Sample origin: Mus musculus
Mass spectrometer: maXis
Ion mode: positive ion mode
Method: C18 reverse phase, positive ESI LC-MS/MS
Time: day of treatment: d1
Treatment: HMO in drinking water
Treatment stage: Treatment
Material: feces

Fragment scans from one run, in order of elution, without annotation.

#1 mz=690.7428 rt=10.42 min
peak_mz,RA
351.1873,65
388.2017,76
409.7250,72
438.2415,76
446.2461,100
447.2460,67
463.2391,73
475.2568,78
504.2750,68
505.2825,92
562.3208,90
621.3605,60
637.3493,64
679.3871,69

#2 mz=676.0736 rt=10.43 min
peak_mz,RA
313.1659,54
361.1841,78
380.2064,65
389.2146,100
424.2314,68
447.2511,67
453.2537,76
453.7509,57
505.2871,77
511.2794,58
621.3561,56
628.6917,85
629.0281,78
651.3664,55

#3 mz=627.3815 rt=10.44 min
peak_mz,RA
117.0776,61
175.1158,56
313.1692,73
331.1727,60
380.2078,61
389.2117,62
438.2416,52
447.2490,66
467.2641,97
467.7568,54
505.2838,72
554.3207,57
563.3194,100
621.3559,52

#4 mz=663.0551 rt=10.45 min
peak_mz,RA
175.1169,5
313.1751,2
373.2012,2
375.1937,2
380.2132,3
431.2373,4
431.7411,4
447.2441,6
467.2654,3
491.2710,2
496.7907,2
549.3016,2
622.3663,2
663.0524,100

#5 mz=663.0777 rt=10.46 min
peak_mz,RA
99.0739,3
115.0686,2
117.0830,3
158.9520,2
344.1988,2
351.2200,2
389.2260,2
409.2449,3
432.2409,2
447.2683,4
491.2875,2
547.3268,2
621.3842,2
663.0770,100

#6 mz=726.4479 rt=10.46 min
peak_mz,RA
115.0674,2
117.0811,2
263.1703,2
313.1848,2
380.7253,2
453.2655,2
505.3037,2
511.3052,3
563.3438,2
621.3781,2
677.4211,3
677.7496,3
678.0863,2
726.4468,100

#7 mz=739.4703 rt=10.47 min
peak_mz,RA
313.1789,48
335.1954,48
345.1900,59
380.2219,65
435.2280,47
438.2628,47
447.2663,59
519.3004,49
519.8087,51
679.4170,70
692.7584,52
735.7745,100
736.1096,95
736.4374,69

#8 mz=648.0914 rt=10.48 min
peak_mz,RA
117.0883,10
313.1974,5
380.2368,7
409.2531,9
415.9384,4
429.2727,4
447.2799,6
467.2906,5
505.3237,5
506.3206,4
621.3881,4
628.7443,7
629.0820,4
648.0898,100

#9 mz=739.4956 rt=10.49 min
peak_mz,RA
186.1226,74
319.1672,65
409.2612,93
432.2581,61
433.2657,70
438.2821,96
447.2867,83
461.2827,72
490.8032,65
505.3163,61
679.4428,61
723.4648,60
736.4794,89
737.4734,100

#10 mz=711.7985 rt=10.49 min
peak_mz,RA
108.0819,3
117.0883,3
391.2168,2
395.2489,2
438.2774,4
496.3233,2
504.8164,2
563.3638,3
662.7678,5
663.0984,9
663.4295,7
692.4493,3
710.2267,3
711.7982,100

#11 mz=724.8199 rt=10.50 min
peak_mz,RA
117.0868,100
352.2089,60
381.7277,82
388.2373,54
405.2404,62
439.2645,73
447.2846,88
460.2848,56
504.3143,63
677.4424,68
677.7756,100
679.4435,56
721.8035,78
722.4835,54

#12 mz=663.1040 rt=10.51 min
peak_mz,RA
117.0880,1
186.1215,1
313.1922,2
375.2272,2
380.2369,1
389.2453,1
431.2707,1
460.2930,1
489.3081,2
491.3069,1
496.3228,1
505.3282,1
621.4078,1
663.1046,100

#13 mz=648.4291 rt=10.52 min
peak_mz,RA
380.2326,3
389.2440,2
409.2561,3
438.2829,2
447.2811,3
467.2942,2
467.8003,3
496.3169,2
505.3263,3
563.3707,2
621.4031,2
622.4111,2
645.9147,2
648.4288,100

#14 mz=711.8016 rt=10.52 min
peak_mz,RA
175.1316,2
359.2115,2
389.2410,2
409.2582,2
417.2603,2
431.2744,2
446.2755,2
463.2762,2
504.3173,2
505.3261,2
662.7765,2
663.1063,2
663.4307,2
711.8007,100

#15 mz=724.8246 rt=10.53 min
peak_mz,RA
389.2403,70
390.2480,68
410.2485,94
410.7492,70
447.2848,100
467.2946,71
468.2916,67
525.3361,80
526.3278,69
549.3443,59
621.4066,67
681.4255,63
721.1284,61
721.4655,80

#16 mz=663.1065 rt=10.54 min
peak_mz,RA
117.0888,2
322.2000,1
402.2502,2
409.7602,1
429.2732,1
431.2716,2
438.2795,1
447.2853,2
460.7963,1
467.3052,1
491.3113,2
505.3267,1
607.3892,1
663.1072,100

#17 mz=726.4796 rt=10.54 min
peak_mz,RA
157.0976,1
388.2379,1
438.2773,2
447.2828,2
467.2955,1
468.2895,2
469.2963,1
497.3060,1
505.3274,1
526.3305,2
621.4039,2
642.4182,1
680.4457,1
726.4798,100

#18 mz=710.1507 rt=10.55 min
peak_mz,RA
117.0901,57
175.1314,43
388.2426,45
405.2375,65
446.2765,71
447.2821,100
475.2972,50
504.3180,46
505.3242,47
621.4073,54
662.7716,77
663.1053,55
663.4370,55
679.4479,56

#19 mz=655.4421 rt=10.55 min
peak_mz,RA
313.1932,73
373.2313,62
374.2320,52
375.2283,48
389.2449,61
409.2586,47
431.2736,100
447.2867,45
460.2975,58
466.2862,65
467.2991,66
491.3128,44
547.3503,54
653.7548,53

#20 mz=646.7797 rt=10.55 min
peak_mz,RA
117.0888,45
351.2231,46
380.2397,50
389.2446,90
409.2594,74
438.2814,59
438.7843,49
447.2864,100
467.3032,61
496.3204,52
505.3284,46
525.3422,42
563.3674,62
621.4053,65

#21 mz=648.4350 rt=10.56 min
peak_mz,RA
313.1967,1
380.2415,2
389.2468,2
409.2653,2
438.2829,2
447.2894,3
467.3036,2
496.3238,2
505.3278,2
621.4095,2
645.4161,3
645.6672,2
646.1707,1
648.4348,100

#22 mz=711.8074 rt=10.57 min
peak_mz,RA
371.2350,1
389.2484,1
409.2619,2
409.7633,1
438.7844,1
446.2780,2
447.2873,1
475.3000,1
504.8253,1
563.3707,1
591.8914,1
637.4059,1
662.7770,1
711.8076,100

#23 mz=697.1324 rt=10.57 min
peak_mz,RA
115.0743,2
117.0918,3
313.1976,1
389.2471,2
419.2568,2
438.2770,2
447.2886,2
453.3046,1
482.3142,1
540.8484,2
648.1019,3
648.4291,2
648.7624,3
697.1310,100

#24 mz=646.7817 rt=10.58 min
peak_mz,RA
117.0896,41
175.1320,40
233.1713,43
380.2414,73
389.2461,94
409.2609,46
409.7609,46
438.2822,46
447.2881,98
467.3027,51
467.8079,47
505.3291,79
563.3712,100
621.4087,85

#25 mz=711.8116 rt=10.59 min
peak_mz,RA
175.1286,1
371.2361,1
380.2452,1
405.2455,1
417.7642,1
446.7885,1
447.2893,2
467.3020,2
475.3064,2
505.3352,1
533.8558,1
562.8654,1
563.3744,1
711.8120,100

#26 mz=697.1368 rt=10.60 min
peak_mz,RA
175.1345,2
380.2429,2
395.2460,1
409.2632,2
424.2715,1
429.2826,1
447.2918,2
467.3053,1
482.3116,2
621.4156,1
648.4368,2
648.7683,1
651.4198,2
697.1358,100

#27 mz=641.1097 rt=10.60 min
peak_mz,RA
117.0896,52
186.1225,50
313.1948,50
380.2460,55
380.7448,37
389.2486,82
409.2629,100
438.2859,100
438.7881,59
447.2908,83
467.3055,63
467.8033,44
496.3277,43
505.3312,46

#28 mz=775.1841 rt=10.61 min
peak_mz,RA
157.1216,3
343.2008,2
377.2084,2
380.2378,3
432.2679,3
433.2696,3
490.3091,3
512.3274,2
697.1295,3
711.8286,3
726.1710,4
726.4879,3
726.8112,3
775.1841,100

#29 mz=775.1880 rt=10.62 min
peak_mz,RA
99.0788,2
175.1339,2
208.1337,2
402.2582,2
439.2659,2
454.2758,2
496.3343,2
512.8220,2
541.8381,2
635.9083,2
726.1510,3
726.4852,3
726.8242,4
775.1909,100

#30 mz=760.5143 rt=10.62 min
peak_mz,RA
133.0915,3
410.2661,2
447.2931,2
461.2841,3
511.3318,2
577.3670,2
711.4692,2
711.8110,7
712.1495,4
712.4880,3
712.8066,2
713.1356,2
753.5005,3
760.5132,100

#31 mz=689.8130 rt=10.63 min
peak_mz,RA
117.0891,62
361.2269,48
380.2430,74
395.2515,53
409.2671,100
419.2628,47
424.2736,50
447.2906,68
467.8151,50
482.3108,53
511.3369,58
648.1064,58
648.4444,70
648.7833,53

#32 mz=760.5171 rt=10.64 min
peak_mz,RA
103.0761,2
175.1311,2
374.2259,2
388.2386,2
419.2731,1
519.3372,2
637.4322,2
679.4550,2
697.1519,2
711.8174,7
712.1552,3
737.5116,2
757.7608,2
760.5169,100

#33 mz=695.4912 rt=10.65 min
peak_mz,RA
380.2477,74
389.2530,48
419.2602,77
424.2732,48
438.2966,57
447.2945,59
453.2923,54
496.3307,49
563.3816,70
593.3864,49
648.4421,63
693.2128,58
693.4592,100
693.7184,50

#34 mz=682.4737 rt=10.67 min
peak_mz,RA
117.0918,2
175.1370,3
389.2566,2
431.2832,2
433.2823,2
438.2894,2
438.7990,2
447.2991,3
460.3059,2
467.3106,2
489.3275,2
505.3473,2
563.3856,2
682.4734,100

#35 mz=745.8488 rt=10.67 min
peak_mz,RA
117.0919,2
165.1022,2
373.2366,2
389.2573,2
453.2960,2
475.3078,2
504.3316,2
505.3402,2
682.1172,2
696.8145,2
697.1458,4
697.4808,4
697.8243,3
745.8491,100

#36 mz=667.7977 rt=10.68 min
peak_mz,RA
115.0747,5
117.0920,4
158.9633,6
175.1339,4
233.1739,5
313.1979,5
409.2724,7
409.7777,5
438.2964,9
447.2954,6
648.4478,8
648.7693,5
649.1127,4
667.7968,100

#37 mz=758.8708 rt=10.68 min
peak_mz,RA
233.1772,59
389.2585,60
403.2575,66
447.2962,68
461.3027,77
467.3180,72
505.3467,75
519.3401,72
621.4244,63
712.1645,66
712.8170,59
755.1780,100
755.5128,95
756.5210,87

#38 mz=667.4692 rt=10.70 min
peak_mz,RA
117.0949,4
186.1293,3
215.1507,3
351.2308,3
371.2512,3
375.2424,3
380.2573,3
389.2596,3
438.2992,3
447.3075,4
468.3128,3
563.3940,3
621.4390,3
667.4692,100

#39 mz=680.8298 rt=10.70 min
peak_mz,RA
175.1370,100
313.2054,73
373.2468,69
380.2525,69
409.2724,73
431.7907,97
438.3034,67
447.3041,85
460.3134,63
467.3195,88
489.3358,96
489.8347,61
505.3397,72
621.4310,67

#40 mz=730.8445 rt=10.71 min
peak_mz,RA
115.0779,4
158.9693,3
388.2543,4
402.2697,4
417.2799,3
438.2990,4
453.3003,3
466.8126,3
682.1497,7
682.4776,9
682.8124,9
683.8086,3
711.8282,3
730.8448,100

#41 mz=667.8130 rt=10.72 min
peak_mz,RA
117.0931,4
175.1376,2
313.2117,2
380.7675,2
389.2628,3
409.2784,2
409.7824,2
438.8017,2
447.3075,3
467.3332,3
505.3514,2
525.3668,3
621.4406,2
667.8115,100

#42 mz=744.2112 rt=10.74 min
peak_mz,RA
117.0944,73
133.0906,49
175.1380,53
380.2618,66
381.2465,47
409.2843,50
439.2922,80
446.3027,62
467.3183,49
468.3183,100
497.3408,52
679.4799,58
740.5153,81
741.1937,54

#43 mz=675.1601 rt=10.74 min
peak_mz,RA
117.0979,61
402.2719,66
409.2785,66
431.2968,71
433.2863,67
438.2984,55
438.7986,100
447.3088,78
460.3115,57
460.8177,67
467.3240,87
489.3347,62
491.3342,52
505.3655,51

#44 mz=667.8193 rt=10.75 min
peak_mz,RA
117.0953,3
313.2138,1
380.2643,2
389.2679,3
409.2840,2
438.3069,3
447.3177,3
467.3304,2
496.3532,2
505.3555,3
545.3901,2
563.3995,2
621.4459,2
667.8189,100

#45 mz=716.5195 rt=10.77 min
peak_mz,RA
117.0952,4
438.3181,3
467.3424,3
467.8290,4
482.8358,4
667.4806,5
667.8145,5
668.1478,8
668.4922,3
668.8210,3
671.4621,3
671.9690,4
679.4931,5
716.5189,100

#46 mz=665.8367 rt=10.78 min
peak_mz,RA
186.1328,44
313.2168,43
380.2664,56
389.2710,65
409.2900,83
438.3111,100
447.3175,93
448.3166,43
467.3353,49
496.3530,69
505.3648,64
525.3781,48
563.4067,65
621.4509,83

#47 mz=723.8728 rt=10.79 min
peak_mz,RA
117.0959,18
175.1418,23
388.2664,24
389.2673,20
406.2675,17
409.2914,21
446.3106,21
453.8289,16
504.3531,26
667.4877,100
667.8240,89
668.1590,84
668.4994,40
682.5040,33

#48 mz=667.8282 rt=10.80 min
peak_mz,RA
117.0984,1
351.2445,2
380.2692,2
380.7662,2
409.2936,1
438.3128,2
438.8132,1
447.3162,3
467.3350,3
496.3631,2
505.3661,2
563.4080,2
621.4554,2
667.8283,100

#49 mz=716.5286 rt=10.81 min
peak_mz,RA
186.1337,2
380.2650,2
409.2852,3
419.2825,2
447.3187,3
453.3176,2
482.3471,2
505.3643,2
554.4026,2
667.4962,3
667.8266,2
668.1628,5
671.2250,2
716.5280,100

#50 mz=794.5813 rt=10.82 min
peak_mz,RA
117.0966,6
490.3291,6
518.3732,5
541.8781,5
621.4371,4
667.5016,6
731.1935,6
745.5489,6
745.8837,6
746.2149,5
746.5626,5
751.5283,5
767.5699,5
794.5828,100

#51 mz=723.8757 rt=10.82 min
peak_mz,RA
299.2006,16
380.2662,26
417.2875,20
417.7933,16
447.3162,22
475.3349,20
475.8415,16
504.3549,19
505.3704,16
667.4904,100
667.8300,81
668.1570,79
668.4969,49
682.1760,16

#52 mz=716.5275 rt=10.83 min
peak_mz,RA
117.0978,2
259.1901,1
366.7499,2
389.2755,2
424.2966,3
447.3214,2
505.3602,2
667.4888,3
667.8234,2
668.1567,2
668.4975,2
679.4971,2
709.5087,2
716.5278,100

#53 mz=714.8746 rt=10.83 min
peak_mz,RA
366.2547,24
380.2678,31
389.2741,28
409.2881,35
424.2983,29
453.3199,48
467.3326,27
505.3593,26
518.3674,26
667.4904,100
667.8253,98
668.1652,43
668.4973,25
668.8351,30

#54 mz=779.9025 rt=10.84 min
peak_mz,RA
99.0845,4
115.0802,4
117.0980,4
445.2998,4
490.8445,4
518.3678,4
548.3790,4
667.4995,5
668.1782,4
726.2266,4
730.8659,4
731.2062,19
731.5358,6
779.9033,100

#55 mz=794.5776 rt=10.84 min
peak_mz,RA
313.2138,5
433.2992,6
438.3285,7
454.2972,6
475.4056,5
525.8742,7
667.8262,7
715.5034,5
716.1826,6
731.1907,6
745.8655,6
746.2040,7
779.5542,5
794.5792,100

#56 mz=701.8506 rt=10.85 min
peak_mz,RA
117.0972,7
158.9733,4
373.7646,3
409.2945,3
448.3161,5
518.3610,3
549.4061,3
660.2047,3
665.4784,3
679.4989,4
682.1624,3
699.2621,4
699.5146,4
701.8520,100

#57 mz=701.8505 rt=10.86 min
peak_mz,RA
117.0951,4
373.2603,5
431.3058,3
447.3277,3
467.8312,3
491.3517,5
505.3519,4
547.3877,3
621.4684,3
660.9748,3
670.9584,3
679.5046,4
699.0127,3
701.8477,100

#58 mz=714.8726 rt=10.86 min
peak_mz,RA
389.2769,34
409.2830,30
419.2853,41
424.2933,44
438.3074,48
453.3153,32
453.8231,42
467.3372,46
477.3264,35
621.4515,31
667.4905,100
667.8247,80
668.1576,51
709.5058,38

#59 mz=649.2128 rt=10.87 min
peak_mz,RA
144.0847,13
331.2197,16
347.2217,14
410.2721,14
453.3271,12
534.8718,12
555.8959,12
589.2938,12
606.4183,20
612.6812,12
633.4679,12
639.4287,13
647.4689,12
649.2130,100

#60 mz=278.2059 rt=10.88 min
peak_mz,RA
91.0570,19
105.0758,30
115.0594,21
117.0755,50
155.0948,35
178.0874,29
179.0951,38
191.0964,100
203.0971,28
204.1039,23
205.1121,22
218.1215,45
233.1453,38
278.2063,25

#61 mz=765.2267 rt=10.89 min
peak_mz,RA
101.1018,3
117.0959,3
175.1414,3
244.1756,3
380.2643,5
424.2894,3
431.3041,3
497.3444,3
549.4017,3
716.2019,7
716.5262,4
716.8665,3
717.5229,5
765.2258,100

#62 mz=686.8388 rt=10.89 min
peak_mz,RA
99.0850,6
117.0964,5
291.2347,7
351.2512,5
437.8076,6
467.3284,6
476.3155,7
505.3595,5
563.4057,9
667.4870,9
667.8211,9
668.1594,7
683.1643,8
686.8399,100

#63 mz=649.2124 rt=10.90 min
peak_mz,RA
81.0352,10
331.2329,11
347.2292,14
389.2551,22
409.2891,15
416.2793,11
420.2924,11
456.3156,12
482.8415,19
511.3523,12
516.8832,10
525.3733,11
628.4495,11
649.2163,100

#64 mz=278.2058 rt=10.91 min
peak_mz,RA
91.0574,22
105.0748,40
117.0762,43
155.0938,26
178.0876,23
179.0941,32
191.0958,100
193.1102,24
203.0980,34
204.1032,34
205.1114,39
218.1208,58
233.1448,50
278.2053,42

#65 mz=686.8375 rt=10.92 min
peak_mz,RA
371.2572,3
389.2672,4
409.2890,4
438.8148,3
447.3190,4
466.3229,3
467.3318,4
505.3587,4
554.3978,3
563.4024,3
667.4899,3
667.8272,4
679.4927,4
686.8377,100

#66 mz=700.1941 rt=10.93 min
peak_mz,RA
117.0973,43
364.2499,42
389.2715,62
409.2876,53
431.8034,42
438.3133,63
447.3207,48
460.3261,62
489.3436,43
496.8549,44
696.4941,42
696.7467,83
696.9940,93
697.2391,100

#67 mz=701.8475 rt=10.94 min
peak_mz,RA
117.0966,2
157.1306,1
344.2370,1
389.2732,2
409.2862,1
409.7935,1
431.3043,2
433.3036,2
438.8188,2
447.3170,2
460.3272,2
489.8539,2
496.3600,2
701.8483,100

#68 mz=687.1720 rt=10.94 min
peak_mz,RA
117.0967,2
233.1858,2
351.2435,3
380.2682,3
389.2714,2
409.2907,3
438.3120,2
447.3144,3
496.3546,2
505.3625,3
554.3946,2
679.4962,2
685.4875,5
687.1724,100

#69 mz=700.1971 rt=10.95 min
peak_mz,RA
179.1225,60
375.2522,52
389.2720,59
402.2798,53
409.2854,45
438.3089,52
447.3159,55
467.3347,53
525.3742,56
576.4201,45
679.4897,57
696.7422,100
696.9968,71
697.2481,72

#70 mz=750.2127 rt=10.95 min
peak_mz,RA
186.1347,5
233.1855,3
371.2553,3
380.2724,3
417.2802,3
446.3099,3
489.3469,4
505.3665,4
701.5209,6
701.8472,15
702.1842,9
702.5170,5
708.0049,3
750.2137,100

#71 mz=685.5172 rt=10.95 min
peak_mz,RA
117.0981,61
233.1870,51
351.2409,58
389.2713,91
409.2822,88
438.3067,98
438.8115,51
447.3192,100
467.3275,77
496.3577,68
505.3603,86
525.8821,51
563.4057,87
682.8308,58

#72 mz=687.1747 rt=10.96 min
peak_mz,RA
117.0971,3
313.2117,2
351.2445,2
380.2666,2
389.2704,2
409.2924,3
438.3109,3
447.3149,3
467.3331,2
505.3624,2
621.4499,2
679.4985,2
685.4859,5
687.1749,100

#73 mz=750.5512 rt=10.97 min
peak_mz,RA
117.0956,2
157.1304,2
179.1219,3
186.1317,2
446.3134,2
496.3479,2
504.8585,2
505.3637,2
533.3737,4
701.5245,7
701.8481,8
702.1841,3
702.8599,2
750.5508,100

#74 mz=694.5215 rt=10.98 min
peak_mz,RA
344.2395,66
373.2572,59
380.2665,93
389.2747,69
402.2828,97
409.2906,80
431.3051,71
438.3087,81
447.3174,74
460.3272,87
489.3476,100
496.3532,99
518.3688,62
525.3789,66

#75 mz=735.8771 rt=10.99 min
peak_mz,RA
115.0797,4
157.1181,4
424.2967,4
453.3131,6
482.3310,5
563.3989,5
679.4975,6
686.8380,8
687.1700,24
687.5048,12
687.8484,9
688.1763,5
733.5490,4
735.8767,100

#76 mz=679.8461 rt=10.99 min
peak_mz,RA
313.2151,60
351.2455,40
380.2706,56
389.2743,83
409.2911,50
409.7904,50
438.3143,76
438.8125,50
447.3170,49
448.3253,40
467.3348,100
467.8350,62
496.3570,84
525.3817,46

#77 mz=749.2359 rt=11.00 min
peak_mz,RA
89.0652,30
373.2595,56
409.2899,34
417.2847,32
438.8195,56
446.8102,58
447.3173,37
475.3378,42
511.3553,30
533.3754,41
679.5020,32
701.5146,100
701.8450,79
702.1902,84

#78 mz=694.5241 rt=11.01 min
peak_mz,RA
108.0915,64
175.1419,63
389.2723,60
402.2859,62
409.2917,83
409.7910,66
431.2993,100
438.8136,77
505.3553,74
518.3762,85
525.3714,68
691.9984,64
692.1707,75
692.5022,86

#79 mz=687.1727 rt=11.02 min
peak_mz,RA
117.0957,1
380.2676,2
389.2728,2
409.2887,2
409.7898,1
438.3097,3
447.3176,2
467.3336,2
554.3999,1
563.4047,2
621.4512,2
679.4962,2
685.4825,3
687.1735,100

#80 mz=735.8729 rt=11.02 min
peak_mz,RA
87.0467,3
395.2654,4
409.7978,3
453.8151,3
505.3542,3
511.8637,4
535.3785,3
686.8393,6
687.1693,5
687.5085,16
687.8393,6
716.1960,3
733.7734,3
735.8720,100

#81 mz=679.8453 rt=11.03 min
peak_mz,RA
117.0963,56
186.1342,71
351.2402,45
389.2724,79
409.2855,91
409.7941,46
438.3108,79
438.8107,63
447.3187,46
467.3368,100
496.3560,53
496.8550,56
525.3827,65
621.4531,52

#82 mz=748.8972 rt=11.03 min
peak_mz,RA
175.1441,68
233.1861,54
417.2833,60
446.3083,48
447.3198,55
467.3344,52
496.3517,44
521.3578,43
563.4062,44
686.8329,44
701.5131,85
701.8467,100
702.1837,61
737.5405,41

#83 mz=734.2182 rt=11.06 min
peak_mz,RA
366.2405,18
380.2663,23
419.2824,21
453.3190,19
453.8147,17
467.3326,24
477.3224,27
511.3646,19
535.3665,17
568.3936,17
686.8326,100
687.1639,70
687.5053,55
687.8384,24

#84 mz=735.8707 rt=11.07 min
peak_mz,RA
395.7677,2
409.2885,2
419.2856,2
453.8119,2
482.3346,2
511.3553,2
686.8367,4
687.1693,6
687.5043,5
687.8376,2
733.2664,3
733.5182,3
733.7767,2
735.8693,100

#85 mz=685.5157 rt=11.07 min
peak_mz,RA
371.2560,59
380.2615,80
380.7676,57
389.2697,75
409.2840,99
438.3090,57
447.3170,100
467.3295,81
496.3551,66
505.3584,59
525.3774,62
563.4031,74
621.4480,67
679.4888,79

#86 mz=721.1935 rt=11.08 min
peak_mz,RA
175.1422,5
329.2548,5
380.2693,6
433.2996,8
460.3240,5
467.3266,7
554.3983,6
583.4258,5
685.9866,5
701.5015,6
701.8472,9
702.5152,6
718.7533,5
721.1934,100

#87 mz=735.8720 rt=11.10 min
peak_mz,RA
117.0968,2
380.2628,2
438.8124,2
453.3209,3
467.3305,3
467.8353,2
496.3507,2
540.8760,2
679.4957,2
686.8398,3
687.1662,4
687.4957,6
687.8394,3
735.8723,100

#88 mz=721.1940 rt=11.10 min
peak_mz,RA
115.0810,3
186.1344,4
379.2654,3
380.2668,5
402.2704,4
402.7861,3
431.3015,4
432.2966,3
460.3260,4
467.8369,4
489.3462,7
496.3704,3
518.3672,5
721.1935,100

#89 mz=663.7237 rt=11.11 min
peak_mz,RA
158.9745,14
305.1688,13
395.2689,19
449.2996,13
454.2948,16
468.3256,17
475.3337,17
518.8719,13
519.3670,17
526.8680,22
578.3939,16
591.4415,14
659.9713,15
663.7249,100

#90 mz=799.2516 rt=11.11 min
peak_mz,RA
117.0936,8
409.2903,6
422.3026,6
423.7827,6
431.2969,7
462.3044,8
577.4001,7
686.8196,7
687.1720,10
687.4963,6
720.8633,8
721.1915,7
750.8732,11
799.2491,100

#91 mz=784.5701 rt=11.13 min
peak_mz,RA
175.1407,5
343.2239,4
373.2499,6
409.8132,4
424.7982,4
433.2849,6
468.3192,6
735.5430,5
735.8677,15
736.1968,19
736.5352,6
737.5201,4
775.6547,4
784.5721,100
